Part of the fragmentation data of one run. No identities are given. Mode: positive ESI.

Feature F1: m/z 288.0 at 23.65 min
#Peak m/z	abundance
124.8	12.40
166.2	13.81
170.2	38.22
176.9	29.30
183.9	13.11
185.0	27.41
186.1	18.69
201.2	13.38
212.1	9.86
216.1	9.19
219.2	19.48
223.3	11.10
224.4	14.44
228.4	19.79
230.8	10.20
234.6	23.58
240.7	51.13
242.0	100.00
243.2	27.24
245.1	16.63
246.1	10.12
251.2	10.21
257.9	17.69
259.0	35.44
269.1	31.43
270.1	39.17
286.5	31.89
288.2	54.61

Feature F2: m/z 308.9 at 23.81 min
#Peak m/z	abundance
116.8	28.52
121.9	13.49
125.8	19.98
155.1	12.81
164.0	14.94
174.9	67.92
186.5	16.89
191.3	13.87
192.9	25.34
196.1	13.87
206.0	44.38
210.3	14.53
220.3	15.53
232.9	21.98
235.0	18.09
246.2	45.65
246.9	23.58
251.1	100.00
264.8	38.55
277.0	33.13
279.0	13.29
280.0	20.84
290.1	41.63
290.9	30.30
292.0	20.56
294.7	23.77
302.0	29.15
309.1	69.87

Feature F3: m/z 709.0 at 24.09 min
#Peak m/z	abundance
378.1	22.52
400.9	66.75
443.8	17.26
474.3	16.63
478.8	44.46
493.8	20.56
525.2	30.86
532.3	41.41
552.3	24.00
573.9	17.16
575.5	100.00
576.2	31.52
579.3	54.05
594.0	20.62
604.4	18.86
613.5	16.19
621.2	36.60
640.2	16.20
652.3	16.15
662.8	24.16
666.9	30.76
674.8	20.53
676.1	47.19
679.1	26.81
680.5	60.74
690.0	31.35
691.1	68.02
708.6	26.03

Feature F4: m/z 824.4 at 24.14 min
#Peak m/z	abundance
308.3	34.33
586.1	92.29
607.8	84.42
627.0	16.63
651.4	43.90
673.7	64.60
693.7	29.86
697.6	29.10
699.9	97.51
710.2	26.03
724.4	35.57
750.6	22.62
752.5	22.02
755.8	43.75
756.9	100.00
762.0	16.70
766.9	57.37
769.3	74.17
777.6	27.81
779.1	27.49
782.5	67.29
783.2	26.81
787.6	40.50
796.2	37.18
803.1	27.54
805.5	99.02
806.5	52.05
807.4	23.02

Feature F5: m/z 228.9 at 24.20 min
#Peak m/z	abundance
71.0	4.12
83.0	4.61
101.0	14.20
102.2	3.48
110.0	4.19
110.9	10.39
128.7	76.03
136.0	5.88
140.9	15.36
143.1	5.20
145.5	4.29
146.9	91.21
157.0	4.10
178.4	7.57
183.2	3.63
186.5	4.36
187.2	3.60
193.0	25.29
199.9	11.96
200.9	9.21
204.8	5.04
210.1	21.94
211.0	100.00
215.9	10.09
226.4	4.49
229.2	13.77

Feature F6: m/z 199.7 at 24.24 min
#Peak m/z	abundance
72.1	3.88
73.9	38.57
82.9	7.68
84.9	7.98
110.9	17.79
121.2	4.35
130.1	11.03
141.9	9.03
143.1	10.90
148.9	9.78
153.4	10.91
154.1	3.64
156.1	5.90
157.6	13.38
158.9	14.51
163.1	11.50
164.4	11.79
167.3	6.60
168.7	18.41
170.1	9.11
171.0	34.06
172.1	47.22
175.2	17.60
176.2	58.98
177.1	14.15
181.0	100.00
182.1	18.55
199.9	31.62

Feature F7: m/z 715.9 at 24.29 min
#Peak m/z	abundance
332.8	61.04
363.9	61.62
419.2	41.43
421.0	27.25
467.1	24.15
474.1	23.47
513.0	20.07
530.0	77.44
537.4	19.54
549.1	28.96
560.1	51.71
564.5	25.07
577.4	69.29
583.0	42.68
593.3	59.52
596.6	39.48
600.4	43.21
630.2	21.34
635.6	53.27
636.2	17.99
643.6	62.45
656.3	23.45
670.4	34.30
671.2	33.84
687.4	79.25
696.6	45.39
697.5	92.58
698.2	100.00

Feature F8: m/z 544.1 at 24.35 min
#Peak m/z	abundance
299.9	55.71
320.1	26.73
322.1	38.04
366.3	42.04
368.2	30.20
382.2	26.07
386.1	30.79
409.0	56.64
410.4	32.93
412.6	34.13
415.3	42.04
416.8	34.33
430.3	62.30
439.0	38.33
443.9	28.64
444.8	66.60
453.0	56.93
484.9	81.74
487.1	57.57
494.0	30.37
512.1	35.86
515.4	38.45
516.2	53.03
525.1	43.75
526.0	92.68
527.1	100.00
527.9	26.54
544.4	71.39

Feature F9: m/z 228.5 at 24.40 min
#Peak m/z	abundance
80.9	3.34
87.9	3.92
96.0	6.83
100.0	2.50
122.9	2.26
130.8	4.67
160.0	2.14
174.9	4.23
176.8	3.22
181.4	5.28
182.4	10.45
183.2	13.62
184.2	8.86
185.9	9.64
186.8	49.87
195.9	6.95
199.5	3.19
201.1	33.89
202.4	4.11
203.1	23.60
204.3	29.72
205.0	11.72
209.2	19.99
210.0	26.53
211.0	18.09
213.7	10.33
219.0	10.68
228.2	100.00

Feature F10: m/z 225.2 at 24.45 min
#Peak m/z	abundance
164.7	1.98
182.1	15.80
183.3	2.47
184.2	0.58
196.1	1.20
199.1	0.67
209.2	0.51
210.3	0.61
213.0	0.73
225.1	100.00

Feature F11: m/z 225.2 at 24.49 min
#Peak m/z	abundance
141.1	0.77
164.7	1.09
181.5	1.43
182.2	13.98
183.3	2.33
207.1	0.53
225.2	100.00

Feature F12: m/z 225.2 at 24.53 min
#Peak m/z	abundance
93.1	0.95
121.0	0.92
180.0	0.73
182.1	10.27
183.1	3.75
196.2	2.13
207.4	1.22
225.2	100.00

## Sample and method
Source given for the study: lichen-associated bacterial communities
Mass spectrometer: Ion trap LC/MS Thermo
Preparation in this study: Bacterial extracts analysed by LC-MS on a Thermo ion trap instrument in positive ionisation mode.
Sample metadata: method: positive mode, ion trap LC-MS
Data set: lichen-associated bacterial communities extracts positive mode
